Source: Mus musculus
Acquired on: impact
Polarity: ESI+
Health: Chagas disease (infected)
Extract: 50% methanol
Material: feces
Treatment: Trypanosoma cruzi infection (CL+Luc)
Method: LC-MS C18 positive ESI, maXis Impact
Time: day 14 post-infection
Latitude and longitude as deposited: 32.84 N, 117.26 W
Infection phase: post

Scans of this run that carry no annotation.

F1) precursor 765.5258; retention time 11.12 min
mz = [117.096,175.138,381.243,389.254,409.271,410.261,438.289,439.281,447.296,467.311,468.302,496.332,497.326,497.827,505.335,526.343,563.381,621.420,679.463,737.506,739.485,765.526]
i = [0.054,0.049,0.042,0.065,0.053,0.066,0.064,0.056,0.067,0.047,0.075,0.048,0.066,0.046,0.050,0.075,0.050,0.048,0.062,0.043,0.044,1.000]

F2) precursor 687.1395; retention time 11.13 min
mz = [117.095,175.137,351.227,380.249,389.253,409.269,409.771,438.290,438.791,447.294,467.311,467.812,496.331,496.834,505.336,525.353,554.372,563.378,621.419,679.461,680.464,687.139]
i = [0.046,0.029,0.027,0.052,0.066,0.074,0.033,0.081,0.037,0.085,0.073,0.038,0.062,0.029,0.068,0.043,0.027,0.065,0.072,0.079,0.033,1.000]

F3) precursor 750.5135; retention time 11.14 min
mz = [99.085,117.096,157.125,175.137,389.254,405.248,409.268,417.268,438.291,446.287,447.295,467.310,475.308,504.328,505.337,533.352,562.374,563.377,621.418,679.462,737.505,750.514]
i = [0.037,0.056,0.030,0.038,0.033,0.031,0.040,0.040,0.043,0.054,0.047,0.031,0.049,0.045,0.046,0.034,0.038,0.041,0.032,0.047,0.044,1.000]

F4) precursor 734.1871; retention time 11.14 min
mz = [117.096,175.136,233.177,389.254,395.255,409.269,419.263,424.279,447.293,453.297,467.313,482.317,505.337,540.359,563.380,621.419,679.460,686.808,687.142,730.831,731.168,731.501]
i = [0.651,0.545,0.375,0.413,0.413,0.478,0.417,0.421,0.545,0.551,0.412,0.466,0.385,0.359,0.459,0.409,0.377,0.412,0.646,0.575,1.000,0.561]

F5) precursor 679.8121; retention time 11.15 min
mz = [99.085,117.096,157.126,175.137,186.128,233.178,313.201,331.212,371.242,380.249,389.253,409.270,438.289,447.295,467.310,496.332,505.336,525.352,563.379,621.419,677.410,677.463]
i = [0.262,0.787,0.305,0.616,0.277,0.325,0.279,0.253,0.258,0.486,0.728,0.656,0.734,0.975,0.684,0.504,1.000,0.400,0.802,0.682,0.255,0.278]

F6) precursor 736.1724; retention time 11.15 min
mz = [117.095,175.137,389.253,395.253,409.268,419.262,424.273,438.292,447.296,453.295,467.311,477.304,482.316,496.331,505.335,511.338,540.362,593.389,679.460,687.139,709.474,736.174]
i = [0.061,0.059,0.049,0.054,0.063,0.050,0.054,0.054,0.058,0.077,0.083,0.047,0.080,0.048,0.050,0.072,0.051,0.048,0.065,0.050,0.058,1.000]

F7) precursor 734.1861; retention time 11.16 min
mz = [117.096,157.126,175.137,389.252,395.254,419.264,424.274,438.291,447.293,453.295,467.310,482.318,496.331,505.335,511.337,563.378,621.420,679.460,686.804,687.138,709.472,731.166]
i = [1.000,0.716,0.910,0.645,0.744,0.654,0.794,0.837,0.975,0.897,0.663,0.902,0.787,0.816,0.825,0.786,0.772,0.742,0.865,0.920,0.813,0.689]

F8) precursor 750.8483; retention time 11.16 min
mz = [117.096,175.138,388.246,389.254,405.247,409.268,417.268,438.291,446.287,447.294,463.290,467.312,475.310,496.334,504.329,505.337,563.377,591.391,621.419,679.461,737.504,750.848]
i = [0.052,0.047,0.043,0.044,0.045,0.050,0.063,0.053,0.064,0.048,0.042,0.056,0.065,0.047,0.060,0.056,0.045,0.048,0.053,0.042,0.057,1.000]

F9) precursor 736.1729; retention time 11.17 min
mz = [117.095,157.126,175.136,380.248,395.254,409.269,419.264,424.276,438.290,447.296,453.293,467.312,482.315,496.331,505.337,511.337,569.378,621.420,679.462,687.139,709.472,736.172]
i = [0.071,0.044,0.051,0.045,0.046,0.049,0.050,0.068,0.059,0.054,0.070,0.060,0.071,0.048,0.057,0.074,0.045,0.055,0.051,0.044,0.057,1.000]

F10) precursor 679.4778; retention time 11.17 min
mz = [99.085,115.080,117.095,157.126,175.137,233.177,313.199,380.248,389.252,409.270,438.290,447.294,467.311,496.332,505.335,525.353,554.375,563.378,621.419,677.214,677.410,677.462]
i = [0.225,0.283,0.781,0.263,0.548,0.357,0.271,0.352,0.662,0.504,0.562,1.000,0.505,0.493,0.811,0.375,0.230,0.676,0.699,0.269,0.238,0.263]

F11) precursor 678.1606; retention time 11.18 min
mz = [115.080,117.095,157.126,175.137,233.177,380.248,389.252,409.269,438.290,447.293,467.313,467.814,496.333,505.336,525.354,563.378,621.419,674.448,674.700,674.952,675.204,675.449]
i = [0.222,0.538,0.245,0.312,0.205,0.278,0.376,0.435,0.422,0.560,0.341,0.229,0.367,0.425,0.307,0.406,0.355,0.204,0.951,1.000,0.605,0.267]

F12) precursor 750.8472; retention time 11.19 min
mz = [117.095,175.136,380.248,388.244,389.253,405.245,409.270,417.266,438.291,446.287,447.293,467.310,475.308,504.329,505.335,533.351,562.370,563.376,621.418,679.460,737.502,750.847]
i = [0.056,0.044,0.044,0.044,0.052,0.041,0.050,0.055,0.050,0.075,0.067,0.068,0.057,0.062,0.054,0.051,0.052,0.050,0.052,0.050,0.047,1.000]

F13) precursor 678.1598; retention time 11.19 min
mz = [117.095,175.137,233.177,351.228,371.243,380.247,389.253,409.268,438.287,438.791,447.294,467.310,467.816,496.332,505.334,525.350,563.376,621.417,674.699,674.949,675.199,675.450]
i = [0.464,0.303,0.252,0.188,0.192,0.260,0.388,0.363,0.369,0.185,0.508,0.395,0.198,0.349,0.390,0.238,0.345,0.268,0.966,1.000,0.579,0.276]

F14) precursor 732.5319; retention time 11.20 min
mz = [117.095,175.136,389.253,395.252,409.270,419.264,424.273,438.288,447.294,453.296,467.310,482.316,496.330,505.336,511.336,540.354,563.381,621.417,651.430,679.458,686.807,709.473]
i = [1.000,0.771,0.612,0.607,0.772,0.659,0.787,0.777,0.696,0.810,0.613,0.820,0.609,0.656,0.671,0.559,0.563,0.682,0.568,0.604,0.542,0.623]

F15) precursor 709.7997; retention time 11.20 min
mz = [117.094,175.137,389.255,438.287,496.337,563.374,686.804,687.138,687.472,687.806,688.140,692.221,706.149,706.486,706.737,706.819,707.154,707.474,707.719,707.815,707.970,708.224]
i = [0.033,0.024,0.024,0.037,0.032,0.027,0.909,1.000,0.687,0.292,0.156,0.025,0.318,0.519,0.037,0.404,0.165,0.155,0.177,0.030,0.086,0.077]

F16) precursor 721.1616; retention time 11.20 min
mz = [117.095,175.136,380.246,389.252,402.262,431.282,433.278,438.289,447.291,460.301,467.311,489.322,489.824,505.334,518.344,547.365,563.377,679.456,701.476,701.814,702.148,721.161]
i = [0.072,0.055,0.041,0.056,0.041,0.054,0.042,0.068,0.051,0.068,0.054,0.043,0.048,0.055,0.046,0.042,0.046,0.043,0.105,0.102,0.057,1.000]

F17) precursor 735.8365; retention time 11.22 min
mz = [117.095,175.136,389.253,409.267,419.263,424.275,438.290,447.295,453.296,467.310,482.316,496.330,505.336,511.337,540.358,563.374,569.378,593.385,621.418,679.461,709.471,735.837]
i = [0.049,0.039,0.034,0.043,0.035,0.038,0.045,0.040,0.051,0.034,0.050,0.033,0.036,0.051,0.037,0.036,0.033,0.031,0.041,0.042,0.036,1.000]

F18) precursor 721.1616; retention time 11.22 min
mz = [117.095,175.136,380.249,389.252,402.260,409.270,431.279,433.277,438.288,447.294,460.302,467.312,489.324,496.331,505.334,518.345,621.420,679.460,701.480,701.815,702.155,721.161]
i = [0.056,0.040,0.048,0.041,0.036,0.056,0.047,0.058,0.046,0.059,0.061,0.054,0.055,0.057,0.052,0.051,0.038,0.053,0.056,0.055,0.036,1.000]

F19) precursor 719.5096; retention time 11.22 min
mz = [117.096,175.136,186.128,389.252,409.269,431.282,433.279,438.288,447.292,460.302,467.310,489.324,491.317,505.334,549.366,563.374,621.417,679.460,701.480,716.155,716.489,716.823]
i = [0.585,0.401,0.344,0.383,0.352,0.466,0.409,0.362,0.597,0.426,0.457,0.418,0.360,0.542,0.405,0.399,0.413,0.586,0.371,0.731,1.000,0.642]

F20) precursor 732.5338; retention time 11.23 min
mz = [117.096,175.137,233.178,380.248,389.254,395.252,409.270,419.264,424.275,438.288,447.295,453.296,467.312,477.306,482.316,496.331,505.337,511.336,540.359,621.417,679.461,709.471]
i = [1.000,0.643,0.522,0.603,0.680,0.594,0.733,0.784,0.752,0.875,0.753,0.811,0.634,0.570,0.921,0.610,0.653,0.663,0.534,0.561,0.762,0.671]

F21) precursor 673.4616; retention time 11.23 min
mz = [87.048,99.085,108.090,115.079,117.095,133.090,157.126,175.137,186.126,233.178,447.293,505.334,563.375,621.417,652.937,669.943,670.207,670.454,670.713,670.945,671.204,671.450]
i = [0.450,0.371,0.251,0.245,0.674,0.377,0.260,0.405,0.271,0.356,0.438,0.498,0.404,0.372,0.265,0.787,0.648,1.000,0.411,0.429,0.265,0.266]

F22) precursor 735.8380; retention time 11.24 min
mz = [117.096,175.137,380.250,389.253,395.256,409.270,419.261,424.274,438.291,447.295,453.296,467.313,482.317,505.336,511.338,525.354,535.346,540.358,563.378,621.422,679.461,735.839]
i = [0.045,0.037,0.031,0.034,0.032,0.047,0.040,0.040,0.030,0.044,0.050,0.046,0.048,0.036,0.033,0.029,0.027,0.033,0.036,0.035,0.034,1.000]

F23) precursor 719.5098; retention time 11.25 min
mz = [117.095,175.137,380.250,389.255,402.262,409.268,431.281,433.280,438.292,447.294,460.304,467.314,489.323,491.318,496.330,505.339,563.377,607.402,621.420,665.443,679.461,716.492]
i = [1.000,0.815,0.603,0.790,0.642,0.672,0.726,0.783,0.799,0.791,0.928,0.859,0.719,0.742,0.667,0.818,0.772,0.688,0.660,0.778,0.757,0.856]

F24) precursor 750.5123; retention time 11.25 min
mz = [117.095,175.138,380.248,389.251,409.271,417.266,438.295,446.287,447.293,467.311,475.309,496.331,504.327,505.333,521.330,533.348,563.376,621.420,679.460,695.462,737.504,750.514]
i = [0.063,0.042,0.038,0.044,0.045,0.044,0.034,0.044,0.056,0.040,0.051,0.030,0.038,0.059,0.029,0.034,0.045,0.037,0.043,0.037,0.054,1.000]

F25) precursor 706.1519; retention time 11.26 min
mz = [380.248,389.253,409.267,438.291,438.793,447.292,467.313,496.331,505.335,554.374,563.379,621.418,679.462,686.806,687.139,687.473,687.814,702.482,702.817,703.228,703.478,706.152]
i = [0.075,0.079,0.095,0.122,0.071,0.119,0.120,0.087,0.091,0.075,0.097,0.103,0.113,0.310,0.315,0.194,0.072,0.117,0.070,0.079,0.096,1.000]

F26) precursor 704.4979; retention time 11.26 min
mz = [117.096,175.137,380.247,389.252,409.270,438.293,447.294,467.310,496.331,505.334,563.379,621.419,679.462,686.806,687.139,687.474,701.481,701.816,702.150,702.484,702.818,702.977]
i = [0.088,0.068,0.075,0.097,0.101,0.120,0.133,0.104,0.096,0.099,0.098,0.109,0.107,0.199,0.158,0.078,0.823,1.000,0.746,0.339,0.133,0.088]

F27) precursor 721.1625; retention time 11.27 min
mz = [117.095,373.240,375.238,402.262,409.271,431.280,433.278,438.291,447.294,460.303,467.310,489.324,491.321,496.332,505.336,518.344,547.365,563.378,621.419,665.446,679.461,721.163]
i = [0.048,0.032,0.029,0.038,0.049,0.042,0.045,0.053,0.047,0.047,0.046,0.045,0.035,0.042,0.036,0.037,0.032,0.035,0.038,0.039,0.052,1.000]

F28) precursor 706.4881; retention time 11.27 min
mz = [117.096,175.137,380.247,389.253,409.269,438.290,438.790,447.293,467.311,467.812,496.331,505.335,563.379,621.422,679.461,686.805,687.140,687.476,687.808,703.224,703.480,706.487]
i = [0.060,0.047,0.054,0.068,0.085,0.092,0.043,0.090,0.085,0.042,0.067,0.081,0.070,0.065,0.080,0.135,0.145,0.083,0.045,0.043,0.062,1.000]

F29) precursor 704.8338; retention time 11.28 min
mz = [117.096,175.136,380.248,389.253,409.269,438.289,447.295,467.311,496.331,505.336,525.353,563.376,621.417,679.462,686.804,687.139,687.474,701.481,701.816,702.150,702.486,703.225]
i = [0.235,0.185,0.166,0.284,0.225,0.302,0.316,0.326,0.230,0.237,0.208,0.235,0.268,0.337,0.313,0.354,0.151,0.694,1.000,0.655,0.343,0.247]

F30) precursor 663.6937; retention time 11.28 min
mz = [117.097,133.091,175.138,226.955,380.245,388.244,403.252,409.267,438.292,447.295,453.295,467.310,468.302,490.321,496.326,504.330,525.358,525.852,533.352,554.373,621.421,663.694]
i = [0.077,0.077,0.066,0.064,0.044,0.059,0.047,0.046,0.075,0.043,0.047,0.067,0.044,0.054,0.044,0.044,0.059,0.046,0.044,0.047,0.047,1.000]

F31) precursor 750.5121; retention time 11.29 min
mz = [99.084,115.080,117.096,175.137,380.250,389.254,438.290,446.289,447.299,467.311,475.308,482.318,496.331,504.328,505.336,533.352,563.375,621.420,679.462,706.488,737.499,750.515]
i = [0.038,0.045,0.061,0.036,0.039,0.058,0.052,0.046,0.040,0.044,0.046,0.034,0.045,0.055,0.054,0.036,0.046,0.048,0.055,0.037,0.043,1.000]

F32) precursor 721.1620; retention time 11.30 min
mz = [117.096,373.241,375.236,380.249,389.253,409.269,431.281,433.277,438.291,447.294,460.303,467.312,489.324,491.320,496.332,505.336,518.345,563.377,621.422,665.444,679.461,721.162]
i = [0.052,0.030,0.030,0.035,0.032,0.040,0.045,0.046,0.046,0.050,0.049,0.054,0.038,0.038,0.039,0.037,0.036,0.036,0.043,0.039,0.039,1.000]

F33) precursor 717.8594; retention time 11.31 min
mz = [117.095,175.136,389.252,402.261,409.268,431.284,433.280,438.292,447.294,460.302,467.310,489.322,491.322,496.331,505.336,518.343,525.350,563.377,607.405,621.421,665.447,679.461]
i = [0.936,0.630,0.787,0.826,0.929,0.935,0.809,1.000,0.962,0.965,0.757,0.954,0.627,0.642,0.776,0.619,0.597,0.664,0.671,0.823,0.603,0.922]

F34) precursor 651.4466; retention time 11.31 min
mz = [89.063,115.080,133.090,175.137,226.955,424.272,447.292,453.297,467.312,468.303,490.318,497.326,504.333,511.340,540.356,554.372,562.368,648.440,648.932,649.181,649.428,651.445]
i = [0.414,0.388,0.418,0.401,0.501,0.425,0.713,0.388,0.427,0.423,0.495,0.562,0.423,0.532,0.490,0.414,0.525,0.939,0.623,0.848,1.000,1.000]

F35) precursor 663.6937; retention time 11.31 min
mz = [99.085,117.095,133.091,157.127,175.137,177.115,226.955,409.272,467.311,468.299,482.317,496.339,496.834,505.330,525.356,526.347,554.374,563.375,583.896,612.919,621.414,663.693]
i = [0.046,0.111,0.043,0.053,0.051,0.045,0.052,0.045,0.088,0.043,0.048,0.055,0.059,0.045,0.050,0.045,0.049,0.043,0.062,0.048,0.048,1.000]

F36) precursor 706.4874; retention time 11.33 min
mz = [117.096,175.137,186.129,380.249,389.254,409.270,409.772,438.291,438.792,447.295,467.311,467.813,496.333,496.836,505.336,525.354,525.855,554.374,563.379,621.421,679.461,706.488]
i = [0.045,0.036,0.032,0.050,0.055,0.077,0.030,0.081,0.038,0.076,0.074,0.038,0.069,0.039,0.063,0.047,0.034,0.030,0.065,0.074,0.072,1.000]

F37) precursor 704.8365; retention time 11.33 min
mz = [117.096,175.137,380.249,389.254,409.270,409.771,438.291,438.793,447.295,467.312,467.813,496.334,496.835,505.337,525.352,563.378,621.420,679.464,680.466,701.479,701.816,702.151]
i = [0.627,0.482,0.629,0.756,0.884,0.375,0.948,0.417,1.000,0.781,0.386,0.833,0.391,0.787,0.601,0.696,0.745,0.920,0.363,0.420,0.539,0.391]

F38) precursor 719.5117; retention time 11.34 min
mz = [117.096,175.137,389.253,402.263,409.271,431.282,433.280,438.288,447.295,460.305,467.312,489.324,491.320,496.333,505.336,518.347,549.361,563.376,607.404,621.419,665.448,679.460]
i = [0.917,0.775,0.667,0.727,0.774,0.790,0.820,0.753,0.959,0.909,0.797,1.000,0.845,0.641,0.906,0.707,0.646,0.730,0.721,0.912,0.869,0.976]

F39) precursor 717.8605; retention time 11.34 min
mz = [117.096,175.137,375.235,389.253,402.261,409.271,431.283,433.279,438.290,447.295,460.304,467.311,489.325,491.320,496.334,505.337,518.345,549.362,563.379,621.420,665.449,679.465]
i = [0.941,0.635,0.589,0.751,0.846,0.710,1.000,0.772,0.854,0.976,0.990,0.862,0.723,0.634,0.641,0.739,0.598,0.592,0.597,0.720,0.704,0.761]

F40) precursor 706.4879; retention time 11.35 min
mz = [117.096,175.137,351.227,380.249,389.254,409.270,409.772,438.291,438.792,447.295,467.312,467.813,496.334,496.832,505.337,525.353,525.856,554.376,563.379,621.421,679.462,706.488]
i = [0.056,0.034,0.032,0.054,0.055,0.079,0.035,0.084,0.039,0.088,0.088,0.038,0.073,0.036,0.066,0.050,0.031,0.041,0.059,0.064,0.079,1.000]

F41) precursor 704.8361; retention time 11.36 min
mz = [117.096,175.136,351.228,380.247,389.253,409.269,409.773,438.291,438.792,447.295,467.310,467.814,496.332,496.835,505.338,525.353,554.375,563.379,621.420,622.425,679.462,680.464]
i = [0.676,0.490,0.339,0.632,0.787,0.820,0.322,0.890,0.370,1.000,0.726,0.378,0.743,0.358,0.750,0.591,0.442,0.738,0.776,0.338,0.976,0.396]

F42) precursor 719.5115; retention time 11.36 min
mz = [117.096,175.137,375.236,389.254,402.263,409.270,431.281,433.279,438.292,447.295,460.303,467.311,489.324,491.322,496.335,505.335,518.346,563.379,607.405,621.422,665.448,679.462]
i = [0.857,0.823,0.653,0.847,0.679,0.992,0.934,0.952,0.874,0.785,0.845,0.945,0.771,0.677,0.704,0.751,0.752,0.736,0.678,0.742,0.890,1.000]

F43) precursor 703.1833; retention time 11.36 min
mz = [117.096,175.137,351.228,380.249,389.254,409.270,438.291,438.794,447.295,467.312,467.815,496.333,496.836,505.337,525.354,554.374,563.379,621.421,679.462,699.970,700.220,700.472]
i = [0.560,0.456,0.329,0.557,0.765,0.847,0.938,0.451,1.000,0.864,0.480,0.814,0.371,0.720,0.479,0.415,0.693,0.640,0.900,0.367,0.433,0.343]

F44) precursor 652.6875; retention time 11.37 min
mz = [133.090,389.251,402.261,409.269,417.266,453.298,460.304,475.308,496.331,497.323,505.332,511.340,518.337,519.336,525.357,540.356,554.365,555.365,562.366,592.380,649.431,652.689]
i = [0.036,0.044,0.048,0.035,0.034,0.036,0.043,0.037,0.058,0.040,0.033,0.035,0.032,0.035,0.055,0.042,0.033,0.031,0.033,0.036,0.047,1.000]

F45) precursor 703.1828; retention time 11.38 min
mz = [117.095,175.137,380.248,389.253,409.270,409.773,438.291,438.790,447.295,467.311,467.813,496.332,496.834,505.336,525.353,525.856,554.374,563.378,621.420,679.461,700.217,700.471]
i = [0.555,0.391,0.521,0.733,0.846,0.379,0.978,0.398,0.958,1.000,0.490,0.728,0.442,0.759,0.601,0.349,0.481,0.644,0.774,0.893,0.420,0.370]

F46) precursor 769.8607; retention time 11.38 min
mz = [117.096,157.126,175.136,388.246,409.270,438.288,446.290,447.297,467.310,475.309,496.332,505.335,533.351,563.376,591.393,679.461,695.459,720.826,721.161,737.506,753.497,769.862]
i = [0.057,0.039,0.037,0.035,0.035,0.032,0.040,0.037,0.037,0.048,0.032,0.033,0.032,0.030,0.032,0.039,0.032,0.030,0.031,0.036,0.035,1.000]

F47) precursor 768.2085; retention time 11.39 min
mz = [99.085,115.080,117.095,175.137,389.252,409.271,417.268,438.287,446.290,447.296,467.313,475.310,496.331,504.331,505.338,621.422,679.467,721.158,721.497,737.503,753.498,764.855]
i = [0.441,0.464,1.000,0.618,0.521,0.712,0.595,0.437,0.538,0.828,0.639,0.510,0.601,0.609,0.573,0.484,0.548,0.488,0.519,0.580,0.580,0.444]

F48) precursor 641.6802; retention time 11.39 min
mz = [89.066,175.137,395.253,403.245,424.278,438.290,447.284,453.298,460.298,461.290,489.322,489.827,497.325,511.336,519.329,526.347,540.354,569.373,577.380,598.395,638.423,641.681]
i = [0.033,0.031,0.039,0.033,0.041,0.032,0.031,0.033,0.047,0.039,0.042,0.034,0.039,0.034,0.042,0.047,0.044,0.035,0.045,0.036,0.030,1.000]

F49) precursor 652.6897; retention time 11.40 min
mz = [117.094,133.092,389.249,402.261,409.270,438.288,446.292,447.293,467.310,477.301,496.332,504.328,518.345,519.336,525.359,548.363,554.880,576.388,592.379,621.403,649.428,652.687]
i = [0.041,0.036,0.056,0.050,0.052,0.041,0.041,0.046,0.049,0.043,0.077,0.045,0.048,0.044,0.093,0.037,0.037,0.042,0.039,0.046,0.051,1.000]

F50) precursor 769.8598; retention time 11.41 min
mz = [117.095,157.127,175.136,380.249,389.254,405.246,409.270,417.267,438.292,446.286,447.292,467.310,475.309,496.332,504.328,505.337,533.347,562.368,621.421,679.459,737.503,769.861]
i = [0.049,0.029,0.030,0.032,0.029,0.029,0.039,0.046,0.037,0.039,0.037,0.029,0.038,0.032,0.037,0.034,0.029,0.033,0.031,0.034,0.035,1.000]

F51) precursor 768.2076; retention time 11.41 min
mz = [117.095,157.127,175.137,233.176,405.242,409.268,417.265,438.289,446.287,447.293,467.310,475.312,504.328,504.830,525.355,533.350,562.370,563.373,621.420,679.463,737.504,753.496]
i = [1.000,0.647,0.825,0.550,0.538,0.501,0.520,0.600,0.639,0.879,0.763,0.810,0.615,0.497,0.529,0.611,0.552,0.617,0.568,0.625,0.720,0.577]

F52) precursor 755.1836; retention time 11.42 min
mz = [117.095,157.128,175.136,380.249,389.253,395.254,409.271,424.274,438.291,447.293,453.295,482.316,496.334,505.336,511.338,525.351,679.457,706.152,706.487,706.824,737.504,755.185]
i = [0.046,0.036,0.036,0.042,0.040,0.043,0.040,0.036,0.039,0.052,0.045,0.065,0.046,0.043,0.051,0.036,0.042,0.063,0.072,0.057,0.042,1.000]

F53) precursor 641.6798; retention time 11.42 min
mz = [117.095,133.090,373.235,395.256,402.256,431.277,432.271,438.288,447.286,467.311,482.316,489.323,490.315,496.829,505.325,511.340,519.334,525.353,533.339,563.367,609.379,641.680]
i = [0.026,0.027,0.030,0.027,0.037,0.035,0.030,0.039,0.039,0.026,0.026,0.032,0.034,0.039,0.027,0.040,0.046,0.051,0.026,0.039,0.029,1.000]

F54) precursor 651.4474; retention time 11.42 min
mz = [117.098,380.247,402.264,409.268,433.277,438.288,438.783,447.295,467.313,467.815,496.327,496.835,511.335,519.338,525.351,547.368,583.391,625.379,648.433,648.929,649.426,651.446]
i = [0.477,0.428,0.356,0.576,0.332,0.387,0.422,0.539,0.706,0.556,0.725,0.492,0.312,0.411,0.448,0.332,0.523,0.488,0.807,0.472,0.492,1.000]

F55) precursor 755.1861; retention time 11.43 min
mz = [117.096,175.137,395.255,409.269,424.275,438.290,447.295,453.297,467.309,482.317,496.331,511.338,540.357,563.379,569.381,621.421,679.461,706.150,706.488,706.824,737.503,755.186]
i = [0.047,0.034,0.036,0.040,0.037,0.034,0.046,0.051,0.048,0.046,0.035,0.035,0.037,0.031,0.034,0.035,0.037,0.058,0.060,0.035,0.032,1.000]

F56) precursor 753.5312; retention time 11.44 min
mz = [117.095,175.138,380.248,389.253,395.251,419.263,424.272,438.290,447.292,453.296,467.313,482.316,505.338,511.336,535.345,651.431,706.153,706.488,706.817,709.474,737.503,750.511]
i = [0.719,0.491,0.514,0.421,0.563,0.519,0.664,0.548,0.565,0.677,0.458,0.759,0.609,0.540,0.476,0.458,0.844,1.000,0.600,0.519,0.516,0.714]

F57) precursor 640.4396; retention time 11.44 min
mz = [117.094,175.137,176.071,389.243,424.272,433.274,438.293,439.284,447.288,467.308,476.299,489.312,496.835,505.332,511.839,525.351,547.865,569.380,577.381,621.408,637.929,638.430]
i = [0.736,0.870,0.524,0.765,0.740,0.886,0.752,0.707,1.000,0.902,0.602,0.752,0.524,0.907,0.524,0.744,0.695,0.541,0.594,0.719,0.573,0.736]

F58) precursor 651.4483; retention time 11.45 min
mz = [115.079,117.095,144.081,389.252,393.211,409.270,438.291,438.800,447.284,475.307,489.323,496.336,505.332,518.346,525.353,525.852,554.867,605.419,621.424,648.444,649.442,651.439]
i = [0.449,0.752,0.565,0.486,0.514,0.511,0.616,0.469,0.489,0.446,0.523,0.898,0.534,0.446,0.757,0.469,0.460,0.441,0.616,0.893,0.432,1.000]

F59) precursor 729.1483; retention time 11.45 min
mz = [117.095,175.137,380.249,525.353,706.152,706.408,706.486,706.820,707.155,707.489,707.828,710.967,711.226,711.480,725.166,725.496,725.832,726.165,726.504,726.831,727.175,727.480]
i = [0.028,0.026,0.023,0.023,0.867,0.036,1.000,0.709,0.377,0.168,0.038,0.023,0.026,0.028,0.023,0.266,0.295,0.223,0.126,0.045,0.026,0.053]

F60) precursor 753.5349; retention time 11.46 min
mz = [117.096,389.252,395.255,409.270,424.274,438.290,447.295,453.298,467.312,482.318,496.335,505.334,511.338,540.360,563.379,621.420,679.463,706.151,706.486,706.820,709.473,750.517]
i = [0.856,0.480,0.524,0.544,0.605,0.632,0.605,0.626,0.600,0.741,0.583,0.500,0.729,0.537,0.571,0.561,0.713,0.716,1.000,0.523,0.569,0.523]
